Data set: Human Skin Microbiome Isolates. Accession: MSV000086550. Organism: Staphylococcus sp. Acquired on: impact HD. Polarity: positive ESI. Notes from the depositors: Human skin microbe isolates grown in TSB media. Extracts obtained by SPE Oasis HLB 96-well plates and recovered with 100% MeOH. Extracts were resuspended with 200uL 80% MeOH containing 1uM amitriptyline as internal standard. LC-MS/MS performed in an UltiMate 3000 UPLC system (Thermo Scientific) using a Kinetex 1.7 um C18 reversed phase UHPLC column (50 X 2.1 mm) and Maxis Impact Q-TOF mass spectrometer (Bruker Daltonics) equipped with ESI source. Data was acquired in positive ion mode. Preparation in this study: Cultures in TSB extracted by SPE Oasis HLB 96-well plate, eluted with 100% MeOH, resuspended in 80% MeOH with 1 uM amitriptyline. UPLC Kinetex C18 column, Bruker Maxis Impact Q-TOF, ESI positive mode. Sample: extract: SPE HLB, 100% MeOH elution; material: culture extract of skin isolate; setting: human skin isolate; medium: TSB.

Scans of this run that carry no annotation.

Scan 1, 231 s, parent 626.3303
Mz 273.120 Int 100; Mz 623.032 Int 60; Mz 183.127 Int 58; Mz 301.116 Int 53; Mz 211.124 Int 39; Mz 229.136 Int 31; Mz 274.123 Int 17; Mz 206.036 Int 17; Mz 116.040 Int 16; Mz 326.196 Int 15;
Mz 398.174 Int 13; Mz 624.035 Int 12; Mz 70.026 Int 12; Mz 302.120 Int 9; Mz 541.008 Int 7; Mz 230.095 Int 7; Mz 184.132 Int 7; Mz 212.127 Int 6; Mz 282.130 Int 6; Mz 188.023 Int 5;
Mz 178.039 Int 4; Mz 230.140 Int 4

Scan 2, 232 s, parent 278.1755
Mz 191.063 Int 100; Mz 233.115 Int 62; Mz 117.039 Int 60; Mz 218.089 Int 48; Mz 205.079 Int 47; Mz 91.019 Int 47; Mz 105.037 Int 44; Mz 179.062 Int 37; Mz 155.059 Int 32; Mz 203.066 Int 29;
Mz 204.072 Int 28; Mz 178.054 Int 27; Mz 278.175 Int 26; Mz 193.079 Int 22; Mz 192.068 Int 19; Mz 185.049 Int 19; Mz 129.041 Int 17; Mz 217.083 Int 16; Mz 219.094 Int 15; Mz 167.037 Int 15;
Mz 234.117 Int 14; Mz 115.024 Int 11

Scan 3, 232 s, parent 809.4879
Mz 473.271 Int 100; Mz 244.112 Int 57; Mz 791.448 Int 39; Mz 474.275 Int 29; Mz 792.453 Int 22; Mz 548.322 Int 18; Mz 229.136 Int 18; Mz 245.111 Int 14; Mz 376.215 Int 12; Mz 326.196 Int 10;
Mz 360.182 Int 10; Mz 211.124 Int 8; Mz 549.323 Int 8; Mz 440.247 Int 8; Mz 352.192 Int 7; Mz 342.171 Int 7; Mz 662.388 Int 6; Mz 793.455 Int 6; Mz 324.197 Int 6; Mz 432.124 Int 5;
Mz 751.438 Int 5; Mz 475.276 Int 5

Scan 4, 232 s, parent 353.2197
Mz 179.094 Int 100; Mz 235.090 Int 43; Mz 353.220 Int 13; Mz 180.098 Int 13; Mz 351.203 Int 11; Mz 123.025 Int 10; Mz 247.101 Int 9; Mz 236.093 Int 8; Mz 207.094 Int 5; Mz 70.026 Int 4;
Mz 137.081 Int 3; Mz 180.018 Int 3; Mz 278.172 Int 3; Mz 116.039 Int 2; Mz 185.049 Int 2; Mz 110.039 Int 2; Mz 84.008 Int 2; Mz 351.133 Int 2; Mz 158.068 Int 2; Mz 86.061 Int 2

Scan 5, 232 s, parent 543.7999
Mz 229.136 Int 100; Mz 116.040 Int 73; Mz 266.113 Int 39; Mz 70.026 Int 33; Mz 473.274 Int 29; Mz 183.126 Int 29; Mz 296.090 Int 25; Mz 211.125 Int 25; Mz 215.119 Int 25; Mz 245.113 Int 23;
Mz 280.128 Int 21; Mz 86.061 Int 18; Mz 308.127 Int 16; Mz 360.180 Int 15; Mz 326.196 Int 15; Mz 120.050 Int 15; Mz 263.123 Int 15; Mz 324.087 Int 15; Mz 294.111 Int 15; Mz 282.072 Int 14;
Mz 261.117 Int 14; Mz 230.139 Int 14

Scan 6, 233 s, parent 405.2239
Mz 223.125 Int 100; Mz 244.112 Int 64; Mz 342.208 Int 62; Mz 324.196 Int 55; Mz 229.115 Int 54; Mz 130.035 Int 52; Mz 147.050 Int 52; Mz 243.132 Int 49; Mz 70.027 Int 42; Mz 211.163 Int 42;
Mz 391.262 Int 37; Mz 239.157 Int 34; Mz 293.173 Int 32; Mz 227.084 Int 32; Mz 370.203 Int 30; Mz 352.193 Int 27; Mz 195.129 Int 23; Mz 169.109 Int 20; Mz 116.039 Int 18; Mz 320.187 Int 18;
Mz 211.102 Int 17; Mz 348.099 Int 16

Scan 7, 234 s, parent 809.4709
Mz 244.112 Int 100; Mz 473.272 Int 52; Mz 229.136 Int 35; Mz 791.448 Int 35; Mz 548.321 Int 34; Mz 211.123 Int 20; Mz 324.198 Int 19; Mz 245.111 Int 17; Mz 326.197 Int 16; Mz 360.181 Int 16;
Mz 352.192 Int 15; Mz 293.173 Int 15; Mz 474.275 Int 14; Mz 792.447 Int 14; Mz 348.099 Int 13; Mz 147.050 Int 13; Mz 183.127 Int 13; Mz 549.322 Int 12; Mz 376.214 Int 11; Mz 116.039 Int 10;
Mz 489.182 Int 10; Mz 70.026 Int 10

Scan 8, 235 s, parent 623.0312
Mz 540.003 Int 100; Mz 623.032 Int 98; Mz 477.984 Int 41; Mz 558.015 Int 33; Mz 475.988 Int 23; Mz 393.963 Int 21; Mz 455.982 Int 20; Mz 413.969 Int 13; Mz 415.966 Int 13; Mz 331.942 Int 11;
Mz 541.005 Int 11; Mz 229.136 Int 9; Mz 351.950 Int 8; Mz 116.040 Int 7; Mz 289.930 Int 6; Mz 183.126 Int 6; Mz 457.980 Int 5; Mz 269.921 Int 4; Mz 290.914 Int 4; Mz 353.946 Int 4;
Mz 373.955 Int 4

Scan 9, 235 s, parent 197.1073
Mz 154.047 Int 100; Mz 124.083 Int 44; Mz 70.027 Int 39; Mz 98.026 Int 37; Mz 169.110 Int 35; Mz 197.108 Int 32; Mz 153.039 Int 19; Mz 121.046 Int 16; Mz 72.042 Int 13; Mz 100.043 Int 12;
Mz 141.113 Int 10; Mz 183.067 Int 10; Mz 98.941 Int 9; Mz 137.042 Int 8; Mz 128.031 Int 8; Mz 130.972 Int 7; Mz 135.059 Int 6; Mz 167.033 Int 6; Mz 152.082 Int 6; Mz 182.060 Int 6;
Mz 130.035 Int 5; Mz 129.044 Int 5

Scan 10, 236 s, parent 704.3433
Mz 351.136 Int 100; Mz 183.126 Int 55; Mz 211.124 Int 51; Mz 379.132 Int 43; Mz 229.136 Int 33; Mz 326.197 Int 28; Mz 352.136 Int 26; Mz 116.040 Int 17; Mz 244.112 Int 16; Mz 380.135 Int 15;
Mz 476.185 Int 13; Mz 70.027 Int 12; Mz 360.179 Int 10; Mz 284.052 Int 9; Mz 245.107 Int 9; Mz 233.111 Int 8; Mz 327.158 Int 8; Mz 212.127 Int 8; Mz 439.284 Int 6; Mz 230.140 Int 6;
Mz 120.051 Int 6; Mz 261.107 Int 6

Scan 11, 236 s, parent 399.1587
Mz 266.113 Int 100; Mz 185.049 Int 38; Mz 213.046 Int 22; Mz 267.116 Int 21; Mz 248.101 Int 15; Mz 167.036 Int 14; Mz 195.034 Int 7; Mz 186.052 Int 5; Mz 214.049 Int 4; Mz 249.103 Int 3;
Mz 294.109 Int 2; Mz 325.129 Int 2; Mz 168.040 Int 2

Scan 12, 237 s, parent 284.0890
Mz 185.048 Int 100; Mz 167.036 Int 82; Mz 213.046 Int 18; Mz 238.079 Int 16; Mz 186.052 Int 10; Mz 140.022 Int 9; Mz 168.039 Int 9; Mz 195.034 Int 5; Mz 214.050 Int 3; Mz 239.083 Int 3

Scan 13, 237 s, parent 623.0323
Mz 540.004 Int 100; Mz 623.032 Int 98; Mz 477.985 Int 37; Mz 558.014 Int 34; Mz 273.120 Int 27; Mz 183.126 Int 27; Mz 393.963 Int 22; Mz 475.989 Int 22; Mz 455.983 Int 19; Mz 301.116 Int 18;
Mz 211.124 Int 18; Mz 413.970 Int 13; Mz 415.966 Int 12; Mz 331.943 Int 11; Mz 229.136 Int 11; Mz 541.007 Int 10; Mz 116.039 Int 9; Mz 351.952 Int 7; Mz 398.174 Int 7; Mz 326.194 Int 6;
Mz 289.931 Int 5; Mz 206.035 Int 5

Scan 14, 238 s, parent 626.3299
Mz 273.120 Int 100; Mz 183.127 Int 79; Mz 301.117 Int 67; Mz 211.124 Int 63; Mz 206.036 Int 23; Mz 623.031 Int 22; Mz 398.175 Int 22; Mz 326.196 Int 18; Mz 274.123 Int 18; Mz 116.040 Int 16;
Mz 188.023 Int 16; Mz 302.120 Int 13; Mz 229.136 Int 12; Mz 70.026 Int 10; Mz 184.130 Int 10; Mz 212.127 Int 9; Mz 399.177 Int 7; Mz 624.033 Int 5; Mz 327.199 Int 4; Mz 511.263 Int 3;
Mz 207.038 Int 3; Mz 217.053 Int 2

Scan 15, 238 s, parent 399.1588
Mz 266.113 Int 100; Mz 185.048 Int 31; Mz 267.116 Int 21; Mz 213.046 Int 20; Mz 248.102 Int 16; Mz 167.036 Int 13; Mz 325.130 Int 6; Mz 195.035 Int 5; Mz 249.104 Int 4; Mz 258.047 Int 4;
Mz 214.049 Int 4; Mz 186.051 Int 3; Mz 294.112 Int 2; Mz 70.026 Int 2

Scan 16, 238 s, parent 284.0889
Mz 185.048 Int 100; Mz 167.036 Int 85; Mz 213.046 Int 23; Mz 238.079 Int 19; Mz 186.050 Int 12; Mz 140.022 Int 11; Mz 168.038 Int 8; Mz 195.034 Int 7; Mz 239.083 Int 3; Mz 214.049 Int 3

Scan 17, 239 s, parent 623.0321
Mz 273.120 Int 100; Mz 183.127 Int 77; Mz 301.117 Int 61; Mz 211.124 Int 55; Mz 540.004 Int 26; Mz 623.032 Int 24; Mz 206.036 Int 22; Mz 398.175 Int 19; Mz 326.196 Int 16; Mz 116.040 Int 14;
Mz 188.024 Int 14; Mz 274.123 Int 11; Mz 229.137 Int 10; Mz 477.985 Int 9; Mz 70.026 Int 8; Mz 302.119 Int 8; Mz 558.015 Int 8; Mz 184.130 Int 6; Mz 475.990 Int 6; Mz 393.962 Int 5;
Mz 212.128 Int 5; Mz 455.982 Int 5

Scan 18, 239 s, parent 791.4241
Mz 229.136 Int 100; Mz 325.129 Int 66; Mz 353.126 Int 56; Mz 183.127 Int 32; Mz 211.124 Int 16; Mz 439.285 Int 15; Mz 326.132 Int 14; Mz 450.180 Int 13; Mz 354.129 Int 13; Mz 230.139 Int 12;
Mz 563.271 Int 10; Mz 258.045 Int 9; Mz 326.194 Int 8; Mz 116.039 Int 6; Mz 244.114 Int 6; Mz 791.421 Int 5; Mz 70.026 Int 4; Mz 230.094 Int 4; Mz 440.287 Int 4; Mz 215.120 Int 4;
Mz 344.173 Int 4; Mz 564.270 Int 4

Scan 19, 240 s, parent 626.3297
Mz 273.120 Int 100; Mz 183.127 Int 75; Mz 301.117 Int 58; Mz 211.124 Int 53; Mz 206.036 Int 24; Mz 398.174 Int 17; Mz 274.123 Int 17; Mz 188.023 Int 16; Mz 116.040 Int 15; Mz 326.196 Int 14;
Mz 623.031 Int 12; Mz 302.120 Int 11; Mz 70.026 Int 11; Mz 229.137 Int 10; Mz 184.130 Int 8; Mz 212.127 Int 7; Mz 399.177 Int 5; Mz 327.199 Int 3; Mz 624.033 Int 2; Mz 207.039 Int 2;
Mz 217.053 Int 2; Mz 511.263 Int 2

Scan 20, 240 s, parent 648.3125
Mz 648.312 Int 100; Mz 551.256 Int 25; Mz 324.086 Int 15; Mz 505.250 Int 9; Mz 438.168 Int 8; Mz 296.090 Int 7; Mz 348.180 Int 7; Mz 552.260 Int 6; Mz 217.099 Int 6; Mz 229.136 Int 5;
Mz 244.113 Int 4; Mz 251.119 Int 3; Mz 437.179 Int 3; Mz 506.252 Int 3; Mz 70.026 Int 3; Mz 116.040 Int 2; Mz 183.125 Int 2; Mz 297.122 Int 2; Mz 439.174 Int 2; Mz 211.124 Int 2;
Mz 120.052 Int 2; Mz 215.119 Int 2

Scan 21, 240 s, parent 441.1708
Mz 266.113 Int 100; Mz 280.130 Int 82; Mz 185.048 Int 39; Mz 213.046 Int 36; Mz 267.117 Int 24; Mz 296.089 Int 17; Mz 281.133 Int 15; Mz 167.036 Int 14; Mz 248.101 Int 11; Mz 212.062 Int 9;
Mz 195.033 Int 7; Mz 294.108 Int 6; Mz 186.052 Int 6; Mz 229.135 Int 5; Mz 308.127 Int 4; Mz 214.049 Int 4; Mz 297.093 Int 4; Mz 262.120 Int 3; Mz 183.127 Int 3; Mz 282.136 Int 3;
Mz 249.102 Int 2; Mz 130.020 Int 2

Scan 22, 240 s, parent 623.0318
Mz 273.120 Int 100; Mz 183.127 Int 72; Mz 301.117 Int 59; Mz 211.124 Int 54; Mz 540.003 Int 37; Mz 623.031 Int 35; Mz 206.036 Int 24; Mz 398.174 Int 19; Mz 116.039 Int 15; Mz 326.195 Int 14;
Mz 477.984 Int 14; Mz 188.024 Int 13; Mz 558.016 Int 12; Mz 274.123 Int 11; Mz 229.136 Int 11; Mz 70.026 Int 9; Mz 393.962 Int 8; Mz 302.119 Int 8; Mz 475.989 Int 8; Mz 455.982 Int 7;
Mz 184.130 Int 6; Mz 413.969 Int 5

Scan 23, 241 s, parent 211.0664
Mz 169.052 Int 100; Mz 193.054 Int 74; Mz 211.066 Int 54; Mz 167.036 Int 16; Mz 170.055 Int 12; Mz 154.048 Int 10; Mz 138.099 Int 8; Mz 194.058 Int 8; Mz 168.043 Int 7; Mz 70.026 Int 7;
Mz 140.022 Int 7; Mz 192.046 Int 7; Mz 98.026 Int 6; Mz 185.048 Int 5; Mz 115.022 Int 5; Mz 166.042 Int 4; Mz 183.126 Int 2

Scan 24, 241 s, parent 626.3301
Mz 273.120 Int 100; Mz 183.127 Int 74; Mz 301.117 Int 57; Mz 211.124 Int 50; Mz 623.031 Int 31; Mz 206.036 Int 26; Mz 116.040 Int 18; Mz 274.123 Int 17; Mz 188.023 Int 17; Mz 398.174 Int 16;
Mz 326.196 Int 13; Mz 70.026 Int 12; Mz 229.136 Int 12; Mz 184.130 Int 10; Mz 302.120 Int 9; Mz 212.128 Int 7; Mz 624.035 Int 7; Mz 399.178 Int 5; Mz 541.007 Int 4; Mz 207.039 Int 3;
Mz 327.199 Int 3; Mz 511.263 Int 2

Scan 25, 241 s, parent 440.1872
Mz 280.130 Int 100; Mz 185.048 Int 30; Mz 213.046 Int 28; Mz 281.134 Int 24; Mz 266.113 Int 20; Mz 167.036 Int 10; Mz 195.035 Int 7; Mz 296.090 Int 7; Mz 308.128 Int 6; Mz 186.052 Int 5;
Mz 262.118 Int 4; Mz 212.062 Int 4; Mz 267.117 Int 3; Mz 224.063 Int 3; Mz 214.051 Int 3; Mz 248.101 Int 2

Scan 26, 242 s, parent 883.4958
Mz 383.220 Int 100; Mz 229.136 Int 55; Mz 328.176 Int 27; Mz 359.150 Int 20; Mz 473.272 Int 20; Mz 244.113 Int 15; Mz 384.223 Int 13; Mz 668.378 Int 12; Mz 286.165 Int 12; Mz 120.050 Int 12;
Mz 86.061 Int 11; Mz 427.251 Int 11; Mz 344.170 Int 11; Mz 326.196 Int 11; Mz 245.096 Int 10; Mz 360.180 Int 10; Mz 370.166 Int 10; Mz 556.294 Int 10; Mz 669.383 Int 9; Mz 229.102 Int 8;
Mz 883.493 Int 8; Mz 215.119 Int 8

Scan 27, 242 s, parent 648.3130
Mz 648.311 Int 100; Mz 324.086 Int 48; Mz 229.136 Int 36; Mz 244.112 Int 25; Mz 296.089 Int 24; Mz 551.256 Int 23; Mz 217.100 Int 16; Mz 183.126 Int 13; Mz 326.197 Int 12; Mz 70.026 Int 11;
Mz 505.252 Int 10; Mz 116.039 Int 9; Mz 348.178 Int 9; Mz 298.142 Int 8; Mz 211.125 Int 8; Mz 215.119 Int 7; Mz 197.106 Int 7; Mz 86.060 Int 7; Mz 147.050 Int 6; Mz 438.167 Int 6;
Mz 308.127 Int 6; Mz 437.179 Int 6

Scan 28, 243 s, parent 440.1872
Mz 280.130 Int 100; Mz 185.049 Int 30; Mz 281.133 Int 24; Mz 213.046 Int 23; Mz 167.036 Int 11; Mz 308.126 Int 8; Mz 195.034 Int 7; Mz 186.052 Int 4; Mz 214.049 Int 4; Mz 262.118 Int 3;
Mz 224.062 Int 3; Mz 130.022 Int 2

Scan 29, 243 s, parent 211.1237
Mz 169.051 Int 100; Mz 193.054 Int 93; Mz 167.036 Int 19; Mz 154.047 Int 16; Mz 211.125 Int 12; Mz 98.026 Int 12; Mz 194.057 Int 9; Mz 185.048 Int 9; Mz 170.055 Int 8; Mz 168.042 Int 8;
Mz 138.101 Int 8; Mz 192.045 Int 8; Mz 140.022 Int 6; Mz 166.040 Int 5; Mz 115.022 Int 5; Mz 70.026 Int 5; Mz 114.059 Int 5; Mz 183.126 Int 4; Mz 86.060 Int 4; Mz 183.032 Int 4;
Mz 142.038 Int 2; Mz 155.131 Int 2

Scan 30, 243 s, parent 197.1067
Mz 154.047 Int 100; Mz 98.027 Int 47; Mz 197.106 Int 43; Mz 108.036 Int 39; Mz 124.083 Int 38; Mz 153.041 Int 24; Mz 70.028 Int 23; Mz 169.111 Int 18; Mz 100.042 Int 16; Mz 141.110 Int 16;
Mz 72.041 Int 11; Mz 126.049 Int 7; Mz 152.079 Int 7; Mz 93.011 Int 7; Mz 91.019 Int 7; Mz 151.099 Int 6; Mz 143.046 Int 5; Mz 113.041 Int 5; Mz 132.926 Int 5; Mz 107.025 Int 5;
Mz 195.070 Int 5; Mz 98.943 Int 5

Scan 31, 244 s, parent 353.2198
Mz 353.220 Int 100; Mz 193.076 Int 35; Mz 351.205 Int 28; Mz 291.074 Int 20; Mz 335.206 Int 10; Mz 70.026 Int 9; Mz 273.067 Int 6; Mz 116.039 Int 5; Mz 292.075 Int 4; Mz 237.142 Int 4;
Mz 167.038 Int 4; Mz 351.172 Int 4; Mz 175.061 Int 4; Mz 139.022 Int 4; Mz 84.044 Int 4; Mz 72.043 Int 3; Mz 166.101 Int 3; Mz 110.038 Int 3; Mz 193.113 Int 3; Mz 239.061 Int 3;
Mz 259.150 Int 3; Mz 155.036 Int 3

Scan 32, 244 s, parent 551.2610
Mz 280.130 Int 100; Mz 308.127 Int 31; Mz 281.133 Int 23; Mz 244.112 Int 11; Mz 309.130 Int 8; Mz 213.047 Int 7; Mz 264.098 Int 7; Mz 185.049 Int 6; Mz 147.050 Int 5; Mz 292.094 Int 3;
Mz 167.036 Int 2; Mz 282.136 Int 2

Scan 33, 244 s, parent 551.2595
Mz 280.130 Int 100; Mz 308.127 Int 28; Mz 281.133 Int 23; Mz 244.112 Int 10; Mz 213.046 Int 9; Mz 309.130 Int 7; Mz 185.048 Int 7; Mz 264.098 Int 7; Mz 147.050 Int 5; Mz 292.094 Int 3;
Mz 167.036 Int 2; Mz 195.034 Int 2

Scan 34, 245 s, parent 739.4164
Mz 229.136 Int 100; Mz 301.117 Int 72; Mz 273.120 Int 66; Mz 398.175 Int 32; Mz 183.126 Int 19; Mz 230.139 Int 15; Mz 302.120 Int 14; Mz 211.123 Int 11; Mz 274.121 Int 11; Mz 439.285 Int 10;
Mz 399.177 Int 9; Mz 70.026 Int 6; Mz 206.036 Int 4; Mz 407.196 Int 3; Mz 440.290 Int 3; Mz 511.265 Int 3; Mz 473.269 Int 3; Mz 184.131 Int 3; Mz 342.225 Int 2; Mz 236.122 Int 2;
Mz 353.222 Int 2; Mz 622.027 Int 2

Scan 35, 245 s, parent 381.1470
Mz 105.001 Int 100; Mz 231.106 Int 21; Mz 381.146 Int 19; Mz 304.107 Int 13; Mz 280.130 Int 13; Mz 146.007 Int 13; Mz 209.098 Int 9; Mz 106.004 Int 8; Mz 185.048 Int 7; Mz 163.037 Int 6;
Mz 237.095 Int 5; Mz 213.048 Int 4; Mz 232.109 Int 4; Mz 186.081 Int 3; Mz 95.016 Int 3; Mz 116.041 Int 3; Mz 110.038 Int 3; Mz 120.052 Int 3; Mz 214.075 Int 3; Mz 332.102 Int 3;
Mz 267.072 Int 3; Mz 70.027 Int 3

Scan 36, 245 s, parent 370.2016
Mz 273.120 Int 100; Mz 301.116 Int 32; Mz 274.123 Int 20; Mz 229.137 Int 18; Mz 206.036 Int 17; Mz 70.027 Int 11; Mz 188.023 Int 7; Mz 178.039 Int 7; Mz 183.127 Int 7; Mz 302.121 Int 5;
Mz 266.113 Int 4; Mz 86.061 Int 3; Mz 211.123 Int 3; Mz 217.053 Int 3; Mz 160.023 Int 3; Mz 207.041 Int 2; Mz 157.073 Int 2; Mz 225.140 Int 2; Mz 368.200 Int 2; Mz 120.051 Int 2

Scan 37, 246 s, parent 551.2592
Mz 280.130 Int 100; Mz 308.127 Int 27; Mz 281.133 Int 21; Mz 244.112 Int 10; Mz 213.046 Int 9; Mz 309.129 Int 7; Mz 185.048 Int 7; Mz 147.049 Int 4; Mz 264.098 Int 4; Mz 167.036 Int 3;
Mz 282.136 Int 2; Mz 549.372 Int 2; Mz 195.034 Int 2

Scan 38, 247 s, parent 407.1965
Mz 407.196 Int 100; Mz 351.131 Int 20; Mz 310.179 Int 4; Mz 352.133 Int 3; Mz 120.051 Int 3; Mz 211.103 Int 3; Mz 110.038 Int 2; Mz 405.250 Int 2; Mz 70.026 Int 2; Mz 405.224 Int 2;
Mz 308.111 Int 2; Mz 116.039 Int 1; Mz 338.179 Int 1; Mz 197.106 Int 1; Mz 169.053 Int 1; Mz 153.078 Int 1; Mz 212.113 Int 1; Mz 169.107 Int 1; Mz 311.176 Int 1; Mz 136.047 Int 1;
Mz 215.121 Int 1; Mz 188.013 Int 1

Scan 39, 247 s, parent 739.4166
Mz 229.136 Int 100; Mz 273.120 Int 63; Mz 301.116 Int 59; Mz 407.197 Int 38; Mz 473.271 Int 28; Mz 398.173 Int 20; Mz 183.126 Int 19; Mz 211.123 Int 13; Mz 230.139 Int 12; Mz 302.118 Int 12;
Mz 70.027 Int 11; Mz 353.222 Int 10; Mz 408.203 Int 9; Mz 474.274 Int 9; Mz 644.010 Int 9; Mz 274.121 Int 8; Mz 217.113 Int 8; Mz 244.112 Int 8; Mz 360.183 Int 7; Mz 245.102 Int 7;
Mz 439.285 Int 7; Mz 215.120 Int 7

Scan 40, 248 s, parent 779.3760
Mz 308.126 Int 100; Mz 280.130 Int 72; Mz 309.130 Int 23; Mz 472.236 Int 18; Mz 281.133 Int 14; Mz 226.100 Int 12; Mz 355.151 Int 6; Mz 229.135 Int 4; Mz 473.236 Int 4; Mz 310.133 Int 3;
Mz 357.165 Int 2

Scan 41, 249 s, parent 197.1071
Mz 154.047 Int 100; Mz 124.083 Int 56; Mz 70.027 Int 47; Mz 98.026 Int 42; Mz 197.107 Int 40; Mz 169.109 Int 35; Mz 72.043 Int 30; Mz 153.042 Int 13; Mz 141.110 Int 12; Mz 127.058 Int 9;
Mz 111.995 Int 7; Mz 149.082 Int 6; Mz 108.036 Int 6; Mz 126.012 Int 6; Mz 155.050 Int 6; Mz 195.094 Int 6; Mz 100.042 Int 6; Mz 125.085 Int 6; Mz 135.063 Int 5; Mz 126.049 Int 5;
Mz 150.941 Int 4

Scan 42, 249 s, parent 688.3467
Mz 335.139 Int 100; Mz 363.135 Int 48; Mz 183.127 Int 42; Mz 211.124 Int 40; Mz 336.143 Int 23; Mz 326.196 Int 19; Mz 268.057 Int 12; Mz 460.192 Int 11; Mz 364.138 Int 11; Mz 229.136 Int 9;
Mz 116.040 Int 8; Mz 212.127 Int 5; Mz 240.059 Int 5; Mz 461.193 Int 4; Mz 184.130 Int 4; Mz 70.026 Int 3; Mz 327.198 Int 3; Mz 337.146 Int 3

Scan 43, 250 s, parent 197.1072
Mz 154.047 Int 100; Mz 98.026 Int 47; Mz 124.082 Int 42; Mz 197.106 Int 40; Mz 70.026 Int 39; Mz 169.110 Int 27; Mz 153.040 Int 25; Mz 141.112 Int 14; Mz 100.040 Int 9; Mz 126.050 Int 8;
Mz 111.995 Int 7; Mz 152.082 Int 7; Mz 72.042 Int 7; Mz 180.080 Int 7; Mz 155.052 Int 5; Mz 134.968 Int 4

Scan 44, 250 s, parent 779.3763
Mz 308.126 Int 100; Mz 280.130 Int 63; Mz 309.130 Int 18; Mz 472.236 Int 14; Mz 281.133 Int 14; Mz 229.135 Int 10; Mz 226.099 Int 9; Mz 355.151 Int 5; Mz 473.239 Int 4; Mz 183.126 Int 4;
Mz 326.198 Int 4; Mz 211.125 Int 3; Mz 244.112 Int 3; Mz 70.026 Int 2; Mz 310.129 Int 2; Mz 282.135 Int 2; Mz 375.178 Int 2

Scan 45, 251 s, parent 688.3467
Mz 335.139 Int 100; Mz 363.136 Int 41; Mz 183.127 Int 41; Mz 211.124 Int 34; Mz 336.141 Int 26; Mz 326.196 Int 16; Mz 268.057 Int 13; Mz 364.137 Int 12; Mz 229.136 Int 12; Mz 460.192 Int 9;
Mz 116.039 Int 8; Mz 70.026 Int 5; Mz 212.127 Int 5; Mz 184.129 Int 4; Mz 337.147 Int 4; Mz 240.060 Int 3; Mz 365.143 Int 3; Mz 327.197 Int 3; Mz 461.194 Int 3; Mz 250.043 Int 2

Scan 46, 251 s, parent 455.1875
Mz 280.130 Int 100; Mz 185.048 Int 28; Mz 213.046 Int 26; Mz 281.132 Int 25; Mz 296.091 Int 21; Mz 167.036 Int 13; Mz 212.062 Int 9; Mz 195.034 Int 6; Mz 308.126 Int 5; Mz 297.093 Int 4;
Mz 214.048 Int 4; Mz 262.120 Int 4; Mz 186.052 Int 4; Mz 324.086 Int 3

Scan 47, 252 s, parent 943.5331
Mz 423.355 Int 100; Mz 441.366 Int 94; Mz 424.360 Int 29; Mz 442.371 Int 24; Mz 203.159 Int 20; Mz 140.991 Int 18; Mz 147.038 Int 15; Mz 599.391 Int 15; Mz 129.025 Int 15; Mz 217.175 Int 14;
Mz 405.343 Int 13; Mz 159.003 Int 12; Mz 247.187 Int 11; Mz 221.171 Int 10; Mz 219.155 Int 10; Mz 189.142 Int 9; Mz 163.035 Int 8; Mz 229.138 Int 8; Mz 207.154 Int 7; Mz 473.270 Int 7;
Mz 383.321 Int 7; Mz 233.172 Int 7

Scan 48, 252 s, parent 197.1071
Mz 154.048 Int 100; Mz 98.027 Int 42; Mz 70.027 Int 36; Mz 124.082 Int 30; Mz 197.108 Int 29; Mz 169.108 Int 16; Mz 153.038 Int 15; Mz 141.110 Int 15; Mz 92.985 Int 9; Mz 124.989 Int 8;
Mz 180.077 Int 7; Mz 72.042 Int 6; Mz 137.043 Int 5; Mz 152.079 Int 5; Mz 181.052 Int 4; Mz 130.977 Int 4; Mz 98.942 Int 4; Mz 126.014 Int 4; Mz 83.013 Int 4

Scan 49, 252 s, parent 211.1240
Mz 122.054 Int 100; Mz 211.123 Int 23; Mz 121.046 Int 22; Mz 169.051 Int 16; Mz 138.100 Int 15; Mz 154.047 Int 13; Mz 98.025 Int 13; Mz 114.060 Int 9; Mz 183.126 Int 9; Mz 70.027 Int 8;
Mz 193.056 Int 6; Mz 86.060 Int 5; Mz 153.040 Int 5; Mz 123.057 Int 4; Mz 155.130 Int 4; Mz 135.065 Int 4; Mz 107.028 Int 4; Mz 197.086 Int 3; Mz 155.055 Int 3; Mz 91.018 Int 3;
Mz 166.100 Int 2; Mz 185.049 Int 2

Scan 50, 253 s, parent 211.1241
Mz 122.054 Int 100; Mz 121.046 Int 17; Mz 169.051 Int 12; Mz 98.026 Int 12; Mz 154.048 Int 10; Mz 138.099 Int 10; Mz 70.026 Int 10; Mz 211.123 Int 9; Mz 114.060 Int 7; Mz 123.057 Int 6;
Mz 86.062 Int 5; Mz 183.126 Int 4; Mz 193.055 Int 4; Mz 170.054 Int 3; Mz 94.030 Int 3; Mz 155.127 Int 2; Mz 153.075 Int 2; Mz 167.036 Int 2; Mz 91.019 Int 2; Mz 153.039 Int 2

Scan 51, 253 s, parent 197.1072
Mz 154.047 Int 100; Mz 124.082 Int 48; Mz 98.026 Int 45; Mz 169.109 Int 40; Mz 197.107 Int 36; Mz 70.027 Int 36; Mz 72.042 Int 21; Mz 141.110 Int 19; Mz 153.039 Int 17; Mz 155.049 Int 15;
Mz 98.941 Int 8; Mz 195.091 Int 7; Mz 126.050 Int 7; Mz 110.028 Int 7; Mz 148.986 Int 6; Mz 71.027 Int 6; Mz 111.994 Int 5; Mz 95.052 Int 5; Mz 100.043 Int 5; Mz 91.020 Int 4;
Mz 130.037 Int 4

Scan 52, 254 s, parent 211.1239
Mz 122.054 Int 100; Mz 154.047 Int 46; Mz 98.026 Int 38; Mz 70.026 Int 25; Mz 138.100 Int 23; Mz 211.124 Int 22; Mz 169.052 Int 20; Mz 121.046 Int 20; Mz 86.061 Int 16; Mz 114.060 Int 16;
Mz 183.128 Int 11; Mz 153.040 Int 10; Mz 155.128 Int 10; Mz 130.973 Int 8; Mz 193.057 Int 8; Mz 155.055 Int 7; Mz 98.943 Int 6; Mz 167.039 Int 5; Mz 123.060 Int 4; Mz 148.986 Int 4;
Mz 168.042 Int 4; Mz 135.064 Int 4

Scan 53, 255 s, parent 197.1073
Mz 154.048 Int 100; Mz 197.107 Int 49; Mz 70.026 Int 48; Mz 98.026 Int 46; Mz 124.082 Int 46; Mz 169.110 Int 33; Mz 141.111 Int 24; Mz 72.043 Int 19; Mz 153.039 Int 11; Mz 180.076 Int 10;
Mz 100.042 Int 10; Mz 155.042 Int 8; Mz 137.041 Int 6; Mz 111.997 Int 6; Mz 116.955 Int 6; Mz 95.051 Int 6; Mz 71.030 Int 5; Mz 133.047 Int 5; Mz 152.084 Int 5; Mz 125.087 Int 5;
Mz 92.986 Int 4; Mz 181.085 Int 4

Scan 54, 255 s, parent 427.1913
Mz 280.130 Int 100; Mz 185.049 Int 27; Mz 213.047 Int 25; Mz 281.132 Int 24; Mz 212.062 Int 14; Mz 167.036 Int 13; Mz 195.033 Int 7; Mz 262.119 Int 6; Mz 268.094 Int 4; Mz 308.124 Int 4;
Mz 186.052 Int 3; Mz 214.048 Int 3; Mz 224.061 Int 3; Mz 252.057 Int 3; Mz 282.138 Int 2; Mz 120.051 Int 2; Mz 215.122 Int 2; Mz 70.026 Int 2; Mz 116.040 Int 2

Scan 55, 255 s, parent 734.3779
Mz 229.136 Int 100; Mz 217.114 Int 37; Mz 301.117 Int 34; Mz 245.111 Int 33; Mz 273.119 Int 30; Mz 136.047 Int 26; Mz 183.126 Int 19; Mz 360.182 Int 17; Mz 398.176 Int 16; Mz 70.027 Int 13;
Mz 472.238 Int 13; Mz 211.125 Int 12; Mz 644.010 Int 11; Mz 263.121 Int 9; Mz 116.039 Int 8; Mz 292.094 Int 8; Mz 439.284 Int 8; Mz 375.181 Int 7; Mz 622.026 Int 6; Mz 246.114 Int 6;
Mz 218.117 Int 5; Mz 264.097 Int 5

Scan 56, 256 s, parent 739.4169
Mz 229.137 Int 100; Mz 301.116 Int 33; Mz 273.120 Int 28; Mz 398.174 Int 17; Mz 183.126 Int 15; Mz 230.140 Int 13; Mz 211.123 Int 11; Mz 302.120 Int 7; Mz 70.026 Int 7; Mz 439.286 Int 7;
Mz 292.095 Int 6; Mz 391.200 Int 5; Mz 264.099 Int 5; Mz 274.121 Int 4; Mz 399.177 Int 4; Mz 473.269 Int 3; Mz 644.010 Int 3; Mz 206.037 Int 3; Mz 511.261 Int 2; Mz 440.292 Int 2;
Mz 342.230 Int 2; Mz 184.130 Int 2

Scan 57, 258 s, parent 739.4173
Mz 229.136 Int 100; Mz 301.117 Int 38; Mz 273.120 Int 23; Mz 398.172 Int 17; Mz 183.127 Int 13; Mz 644.007 Int 13; Mz 230.140 Int 12; Mz 211.125 Int 10; Mz 70.026 Int 8; Mz 473.269 Int 8;
Mz 302.119 Int 7; Mz 399.180 Int 7; Mz 439.289 Int 6; Mz 391.200 Int 6; Mz 274.123 Int 5; Mz 645.015 Int 5; Mz 622.028 Int 4; Mz 115.005 Int 4; Mz 392.204 Int 4; Mz 130.973 Int 3;
Mz 217.113 Int 3; Mz 511.261 Int 3

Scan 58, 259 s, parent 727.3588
Mz 374.152 Int 100; Mz 211.124 Int 41; Mz 183.126 Int 38; Mz 402.148 Int 33; Mz 375.156 Int 22; Mz 326.195 Int 18; Mz 116.040 Int 10; Mz 403.150 Int 10; Mz 307.070 Int 10; Mz 229.137 Int 7;
Mz 184.129 Int 6; Mz 499.203 Int 6; Mz 212.127 Int 6; Mz 327.199 Int 4; Mz 261.062 Int 4; Mz 376.157 Int 4; Mz 70.026 Int 3; Mz 279.072 Int 3; Mz 289.056 Int 2

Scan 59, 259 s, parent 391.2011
Mz 389.211 Int 100; Mz 391.201 Int 97; Mz 130.973 Int 11; Mz 129.072 Int 9; Mz 197.109 Int 8; Mz 120.052 Int 8; Mz 110.037 Int 7; Mz 247.070 Int 6; Mz 148.985 Int 6; Mz 86.062 Int 5;
Mz 131.058 Int 5; Mz 91.020 Int 5; Mz 373.169 Int 5; Mz 311.207 Int 4; Mz 212.077 Int 4; Mz 173.107 Int 4; Mz 232.113 Int 4; Mz 167.000 Int 4; Mz 93.036 Int 4; Mz 107.017 Int 4;
Mz 70.028 Int 4

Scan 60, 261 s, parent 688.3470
Mz 335.139 Int 100; Mz 183.127 Int 60; Mz 363.135 Int 57; Mz 211.124 Int 54; Mz 268.057 Int 32; Mz 336.143 Int 23; Mz 326.195 Int 19; Mz 364.139 Int 14; Mz 460.193 Int 12; Mz 116.040 Int 11;
Mz 229.136 Int 8; Mz 212.128 Int 7; Mz 250.045 Int 7; Mz 184.129 Int 7; Mz 70.026 Int 6; Mz 461.195 Int 5; Mz 269.060 Int 4; Mz 327.199 Int 4; Mz 337.147 Int 3; Mz 365.141 Int 2;
Mz 573.279 Int 2
